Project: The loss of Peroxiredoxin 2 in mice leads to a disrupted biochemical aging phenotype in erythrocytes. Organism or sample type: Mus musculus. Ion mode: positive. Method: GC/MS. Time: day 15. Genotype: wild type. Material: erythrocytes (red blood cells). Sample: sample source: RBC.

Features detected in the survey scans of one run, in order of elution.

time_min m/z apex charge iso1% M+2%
15.16 163.2 7.1e4 - - -
15.16 131.2 6.8e4 - - -
15.16 220.8 9.9e4 - - -
15.17 72.0 1.5e5 - - -
15.17 177.1 1.1e5 - - -
15.17 327.3 9.5e4 - - -
15.17 115.1 6.7e4 - - -
15.17 489.2 6.5e4 - - -
15.17 205.5 1.9e5 - - -
15.17 339.9 1.0e5 - - -
15.17 430.0 1.0e5 - - -
15.17 279.4 7.5e4 - - -
15.17 197.3 7.4e4 - - -
15.18 222.2 6.7e4 - - -
15.19 119.1 1.1e5 - - -
15.19 210.2 8.4e4 - - -
15.19 71.5 6.7e4 - - -
15.19 401.6 6.7e4 - - -
15.19 146.7 2.7e5 - - -
15.19 266.1 1.2e5 - - -
15.19 59.1 9.2e4 - - -
15.19 344.0 6.8e4 - - -
15.19 430.3 8.5e4 - - -
15.19 194.2 7.1e4 - - -
15.20 146.3 1.6e5 - - -
15.20 356.1 1.1e5 - - -
15.20 96.8 9.2e4 - - -
15.20 268.0 9.2e4 - - -
15.20 176.8 8.2e4 - - -
15.20 415.2 1.1e5 - - -
15.20 130.7 7.1e4 - - -
15.21 145.8 1.0e5 - - -
15.21 251.1 8.3e4 - - -
15.22 340.4 1.6e5 - - -
15.22 252.0 6.5e4 - - -
15.22 69.1 6.8e4 - - -
15.23 177.0 1.0e5 - - -
15.23 313.2 7.4e4 - - -
15.24 267.1 1.9e5 - - -
15.24 209.8 7.9e4 - - -
